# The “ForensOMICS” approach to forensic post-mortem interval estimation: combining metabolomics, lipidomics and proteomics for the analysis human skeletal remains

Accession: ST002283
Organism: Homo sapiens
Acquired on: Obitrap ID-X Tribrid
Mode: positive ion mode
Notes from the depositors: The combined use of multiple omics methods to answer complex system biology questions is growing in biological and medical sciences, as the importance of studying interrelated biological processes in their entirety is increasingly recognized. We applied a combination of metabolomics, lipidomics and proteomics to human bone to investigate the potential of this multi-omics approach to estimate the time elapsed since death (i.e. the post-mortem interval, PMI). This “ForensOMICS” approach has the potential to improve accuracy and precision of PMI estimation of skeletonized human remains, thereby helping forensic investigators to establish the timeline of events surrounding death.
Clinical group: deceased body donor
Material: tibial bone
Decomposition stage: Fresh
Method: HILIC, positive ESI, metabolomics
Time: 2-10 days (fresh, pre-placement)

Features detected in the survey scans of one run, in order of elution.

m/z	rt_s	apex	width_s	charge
198.1594	375	3.9e5	6	-
293.1211	375	1.4e5	7	-
187.1546	375	7.0e4	6	-
254.1127	376	1.4e5	7	-
184.1437	376	1.3e5	8	-
258.1439	377	1.1e5	5	-
204.1223	377	4.1e5	6	1
144.9816	377	3.2e5	112	-
155.0534	377	2.5e5	5	-
261.0893	377	6.6e4	5	-
687.9318	378	2.8e5	16	-
538.0092	378	2.5e5	19	-
857.5961	378	2.3e5	6	-
948.7163	378	2.3e5	7	1
523.3340	378	2.0e5	36	3
173.4614	378	2.0e5	5	-
841.5210	378	1.8e5	8	-
626.0611	378	1.7e5	16	-
553.7230	378	1.4e5	3	-
511.3258	378	1.4e5	19	-
467.3000	378	1.3e5	6	-
710.4464	378	1.0e5	16	-
534.3863	378	1.0e5	6	-
793.0613	378	9.0e4	6	-
533.8406	378	8.7e4	18	-
666.4678	378	8.2e4	5	-
708.5091	378	7.1e4	15	-
655.0779	378	6.8e4	8	-
666.9217	378	6.2e4	8	-
330.1649	378	6.2e4	12	-
272.2071	378	6.2e4	5	-
213.1339	378	6.2e4	5	-
186.2209	378	5.9e4	18	-
578.3678	378	5.6e4	2	-
741.4653	378	5.0e4	8	-
508.6585	379	1.8e5	39	-
568.7328	379	8.6e4	4	-
158.0555	379	7.5e4	3	-
651.1187	379	7.3e4	2	-
643.4040	380	3.0e5	21	-
836.0846	380	2.0e5	6	-
190.1179	380	1.2e5	5	-
582.3694	380	9.9e4	5	-
776.4845	380	9.0e4	24	-
511.8274	380	8.1e4	12	2
653.4120	380	6.1e4	12	-
710.4926	380	5.8e4	8	-
612.4239	380	5.7e4	5	-
673.4954	380	5.4e4	7	-
466.4090	380	5.1e4	4	-
464.6326	380	7.4e4	5	-
196.1438	380	5.8e4	7	-
243.1443	380	4.9e4	6	-
479.3082	382	1.4e5	30	-
494.3178	382	9.1e4	12	-
538.6781	382	5.8e4	2	-
125.0704	382	5.6e4	8	-
201.1227	382	5.7e4	6	-
549.2651	383	1.9e5	5	1
160.1074	383	1.3e5	8	-
412.2183	383	9.6e4	6	-
129.1017	383	7.8e4	8	-
731.4563	385	2.4e5	19	-
134.1170	385	5.7e4	6	-
599.3780	386	2.5e5	39	-
493.6490	386	2.1e5	32	-
553.0188	386	1.3e5	11	-
160.1326	386	1.2e5	17	-
393.2091	386	7.0e4	12	-
156.1013	386	5.4e4	8	-
524.0025	386	5.2e4	27	-
522.9994	387	3.0e5	32	-
567.0253	387	2.8e5	24	-
775.9839	387	2.1e5	11	-
819.5083	387	1.7e5	19	-
797.9968	387	1.7e5	19	-
621.8925	387	1.6e5	21	-
478.9736	387	1.5e5	22	-
712.3278	387	1.5e5	5	1
885.5471	387	1.2e5	12	-
464.2982	387	1.1e5	4	-
549.0604	387	1.1e5	3	-
864.0357	387	1.1e5	12	-
199.1182	387	1.1e5	5	-
640.7367	387	9.0e4	20	-
509.3268	387	7.4e4	4	-
595.3184	387	6.2e4	3	-
394.1690	387	6.0e4	5	-
582.0353	388	1.7e5	19	-
328.1604	388	1.1e5	7	-
350.1426	388	1.0e5	6	-
354.1763	388	7.3e4	7	-
611.0515	389	1.5e5	18	3
754.4726	389	8.9e4	7	-
820.5099	389	7.6e4	16	-
952.0869	389	5.9e4	7	-
274.2731	389	5.3e4	33	-
553.3531	389	5.0e4	23	-
848.5123	389	5.0e4	5	-
552.3501	390	2.6e5	22	3
581.7007	390	2.2e5	30	-
508.3240	390	2.2e5	19	-
640.4022	390	1.2e5	8	-
311.1338	390	8.7e4	7	-
886.0489	390	7.9e4	9	-
597.0449	390	7.8e4	25	-
143.0809	390	5.7e4	8	-
102.1273	390	5.5e4	39	-
173.4600	392	1.5e5	5	-
134.0707	392	9.0e4	7	-
538.2855	392	6.4e4	7	-
515.2097	392	2.5e5	7	1
537.1915	392	6.7e4	5	-
440.2129	392	5.0e4	6	-
269.1122	392	4.9e4	5	-
229.1538	394	2.8e5	8	1
168.1125	394	1.5e5	5	-
567.6941	394	1.0e5	22	-
240.1010	394	5.9e4	5	-
152.0925	394	5.0e4	4	-
126.0544	396	3.3e5	6	-
156.0762	397	7.3e4	5	-
145.0966	397	3.6e5	27	1
687.4299	397	3.5e5	8	1
753.4690	397	3.1e5	5	2
537.6747	397	3.0e5	30	-
567.3597	397	2.5e5	10	-
535.9003	397	2.4e5	3	-
797.4952	397	2.1e5	8	1
596.3761	397	2.1e5	11	3
592.4175	397	2.0e5	3	-
533.3389	397	1.8e5	3	-
599.8797	397	1.8e5	5	-
493.9835	397	1.8e5	28	-
696.4352	397	1.8e5	8	-
555.3518	397	1.7e5	3	2
820.0095	397	1.6e5	10	-
625.7267	397	1.6e5	8	-
445.2871	397	1.6e5	2	-
814.5732	397	1.6e5	5	-
578.4119	397	1.6e5	3	-
131.1618	397	1.5e5	45	-
372.2587	397	1.2e5	5	-
655.4122	397	1.2e5	10	3
793.0617	397	1.2e5	4	-
565.3597	397	1.1e5	9	-
622.3941	397	1.1e5	3	-
907.5602	397	1.1e5	8	2
626.3955	397	1.0e5	4	-
592.7521	397	1.0e5	5	-
611.7204	397	9.9e4	3	-
508.9929	397	9.8e4	7	-
386.2029	397	9.7e4	5	-
192.1376	397	9.5e4	88	-
817.6411	397	9.4e4	2	-
651.4529	397	8.1e4	3	-
451.8134	397	7.4e4	4	-
771.0486	397	7.3e4	18	-
739.5339	397	6.9e4	3	-
572.9312	397	6.9e4	8	-
930.0755	397	6.8e4	9	-
178.1220	397	6.4e4	22	-
669.7531	397	6.4e4	5	-
722.5076	397	6.1e4	6	-
651.4825	397	6.1e4	8	-
542.2918	397	5.8e4	4	-
673.4952	397	5.8e4	5	2
180.1012	397	5.7e4	5	-
945.6480	397	5.5e4	2	-
188.1023	397	5.2e4	4	-
466.4090	397	5.0e4	18	-
149.0228	397	5.0e4	85	-
305.3023	397	5.0e4	4	-
228.1699	397	4.9e4	4	-
923.6347	398	7.0e4	8	-
641.0710	398	5.7e4	8	-
467.8018	398	5.4e4	10	-
665.9187	399	2.4e5	8	2
173.4611	399	1.7e5	3	-
472.7964	399	1.6e5	6	-
863.5336	399	1.1e5	9	1
732.4590	399	1.1e5	4	-
490.8166	399	8.4e4	2	-
341.1812	399	7.8e4	7	-
729.5890	399	7.0e4	5	-
142.0494	399	6.5e4	7	-
887.6054	399	5.5e4	3	-
479.6424	399	5.3e4	28	-
842.0227	399	1.2e5	5	2
134.1171	400	1.1e5	5	-
199.0707	400	3.8e5	7	1
261.1548	400	1.7e5	6	-
189.1227	400	8.5e4	5	-
128.0814	400	6.4e4	6	-
171.0758	401	1.1e5	6	-
114.0545	401	8.4e4	5	-
198.0866	401	7.8e4	7	-
121.9657	401	6.4e4	5	-
314.1812	401	1.8e5	5	-
140.0813	401	7.2e4	5	-
514.3889	401	5.5e4	9	-
929.5728	402	6.0e4	9	-
695.5079	402	5.3e4	2	-
145.0966	403	3.6e5	38	-
775.4820	403	2.0e5	10	-
731.9578	403	2.0e5	8	-
416.2846	403	9.5e4	9	-
284.2058	403	8.1e4	12	-
124.0864	403	5.5e4	50	-
428.2130	403	1.3e5	9	-
879.6090	403	7.7e4	10	-
865.5928	403	6.3e4	4	-
302.1813	403	5.6e4	6	-
118.0970	405	1.0e5	4	-
127.0974	405	8.1e4	6	-
412.7826	405	6.8e4	11	-
245.1600	406	1.1e5	6	-
344.1445	406	7.1e4	8	-
179.1173	406	6.8e4	7	-
343.1605	406	5.7e4	14	-
173.4602	407	2.9e5	8	-
138.0738	407	1.6e5	5	-
398.2028	407	8.3e4	6	-
144.1014	407	6.9e4	6	-
114.0658	408	2.8e5	6	-
571.2469	408	9.1e4	4	-
160.1076	408	1.9e5	5	-
126.0658	408	1.6e5	5	-
423.2744	408	8.1e4	9	-
443.2604	408	5.9e4	3	-
201.1592	408	5.9e4	5	-
173.1157	408	5.0e4	4	-
538.2856	409	1.9e5	6	1
151.0861	409	1.5e5	5	-
112.0865	409	1.0e5	5	-
513.2691	409	6.3e4	4	-
598.0841	409	5.0e4	6	-
272.1232	409	4.9e4	15	-
269.1123	410	9.0e4	5	-
475.2179	411	6.4e4	6	-
546.1392	411	1.0e5	5	-
592.1443	411	7.1e4	4	-
537.1916	411	6.8e4	7	-
614.1262	411	5.4e4	4	-
172.1326	412	1.2e5	5	-
214.1543	413	2.3e5	5	-
159.1123	413	6.2e4	5	-
126.0545	414	3.1e5	5	-
127.0722	414	9.9e4	5	-
412.2184	414	9.2e4	6	-
213.1339	414	7.0e4	5	-
197.1278	414	5.2e4	6	-
157.1078	416	9.8e4	6	-
188.1275	417	7.9e4	10	-
126.0545	417	2.9e5	6	-
399.1981	417	7.7e4	5	-
288.1656	419	1.7e5	5	-
203.1019	419	1.1e5	5	-
483.2553	420	5.0e4	4	-
262.1640	420	9.6e4	5	-
173.4618	421	7.6e4	3	-
172.1326	421	6.0e4	5	-
132.1127	422	1.4e5	5	-
178.1432	422	3.6e5	4	-
525.2653	422	8.2e4	8	-
112.0865	422	5.1e4	7	-
146.1171	423	1.5e5	5	-
312.1543	424	1.1e5	6	-
144.0763	424	1.0e5	6	-
352.1474	424	6.8e4	8	-
492.8151	424	3.7e5	31	1
139.9873	424	1.9e5	20	-
143.9584	424	1.4e5	23	-
140.9952	424	1.1e5	21	-
534.0507	424	1.1e5	7	-
468.8150	424	6.7e4	10	-
145.9539	424	6.2e4	10	-
236.9378	424	5.6e4	16	-
519.7756	424	5.3e4	26	-
513.8212	424	5.2e4	19	-
204.9660	424	5.2e4	2	-
331.1684	425	7.9e4	6	-
512.8207	426	2.9e5	17	-
184.9848	426	2.8e5	21	-
410.7872	426	2.3e5	6	-
490.8181	426	6.9e4	2	-
488.8210	426	6.8e4	30	-
126.0545	427	3.0e5	10	-
496.8136	427	7.3e4	22	-
127.0861	427	8.7e4	7	-
583.3218	427	5.1e4	5	-
275.1705	427	5.0e4	5	-
226.1542	428	8.0e4	5	-
217.1540	428	7.6e4	5	-
138.0544	428	6.7e4	5	-
329.2288	428	5.2e4	3	-
567.6941	429	5.4e4	2	-
134.1170	429	1.5e5	5	-
659.3131	429	5.3e4	5	-
570.7107	430	3.5e5	14	-
495.8126	430	2.7e5	31	-
489.8052	430	2.6e5	27	-
427.8135	430	2.4e5	2	-
469.7990	430	1.9e5	23	-
428.7974	430	1.5e5	2	-
587.7371	430	1.4e5	13	-
186.9803	430	1.2e5	21	-
429.8091	430	9.1e4	2	-
412.7827	430	7.7e4	2	-
687.6380	430	7.5e4	16	-
588.7211	430	6.1e4	13	-
510.8252	430	6.1e4	19	-
430.7929	430	5.6e4	7	-
487.8097	430	5.3e4	16	-
383.1921	430	5.0e4	13	-
173.1390	432	1.8e5	5	-
141.9828	432	6.0e4	21	-
301.8874	433	7.0e4	24	-
571.7127	433	5.6e4	7	-
302.2063	433	5.3e4	6	-
470.8104	433	2.9e5	20	1
306.8909	433	1.9e5	7	-
173.4592	433	1.4e5	2	-
451.7885	433	1.0e5	5	-
280.8667	433	9.1e4	13	-
638.6981	433	7.6e4	28	-
470.2343	433	7.5e4	3	-
626.0605	433	7.4e4	2	-
568.7152	433	6.1e4	21	-
186.9556	433	6.0e4	8	-
453.7840	434	4.0e5	21	1
521.7710	434	2.9e5	18	-
183.1120	434	6.9e4	4	-
196.1436	435	2.8e5	3	-
425.2133	435	1.3e5	5	-
369.1763	435	8.6e4	17	-
437.2346	435	5.8e4	10	-
260.1594	435	5.6e4	2	-
305.1558	435	5.5e4	5	-
346.1825	436	6.2e4	5	-
724.5155	436	5.8e4	5	-
181.0250	437	7.4e4	5	-
161.9690	437	5.4e4	29	-
735.2934	438	5.6e4	5	-
150.0768	439	3.0e5	5	-
330.1649	439	2.2e5	5	1
393.2090	439	6.3e4	8	-
283.2118	439	5.3e4	4	-
287.1340	439	5.2e4	5	-
309.1157	439	5.2e4	8	-
270.1075	439	1.1e5	5	-
312.1543	440	9.2e4	4	-
697.4382	440	7.8e4	3	-
554.0570	440	6.4e4	5	-
496.2504	440	6.2e4	6	-
664.4169	440	5.7e4	5	-
224.1273	440	1.3e5	5	-
270.1914	440	6.7e4	3	-
240.1797	440	5.5e4	23	-
572.2309	441	1.8e5	5	1
603.1606	441	6.1e4	5	-
595.3075	442	9.7e4	5	-
313.1495	442	7.1e4	10	-
141.0765	443	2.0e5	5	-
173.1027	443	6.1e4	5	-
308.8865	443	5.9e4	22	-
366.2019	444	8.1e4	5	-
441.2084	444	5.1e4	5	-
115.0861	444	1.2e5	5	-
104.1065	444	1.1e5	25	-
199.1434	444	9.0e4	7	-
295.1755	444	7.2e4	3	-
187.1070	444	6.9e4	5	-
443.2241	444	6.0e4	7	-
173.4595	445	1.4e5	3	-
146.1170	445	8.4e4	6	-
615.3440	445	5.6e4	6	-
506.3909	445	5.4e4	12	-
154.0969	446	1.6e5	5	-
129.1017	446	3.1e5	5	1
476.2128	446	7.8e4	5	-
384.1873	447	5.2e4	4	-
385.2440	447	7.6e4	4	-
570.2864	447	6.4e4	6	-
229.1651	447	6.1e4	4	-
387.2597	448	1.1e5	4	-
483.2550	448	6.3e4	5	-
582.2900	449	8.6e4	6	1
143.1174	450	1.0e5	5	-
123.0548	451	3.8e5	5	-
270.1915	451	7.6e4	4	-
215.1383	451	3.8e5	5	1
200.1387	451	2.2e5	4	-
460.3107	452	7.9e4	25	-
371.2033	452	5.1e4	4	-
274.1500	453	1.2e5	4	-
173.4606	453	1.1e5	3	-
373.2440	453	5.5e4	5	-
491.2235	453	5.0e4	6	-
285.1911	455	6.3e4	5	-
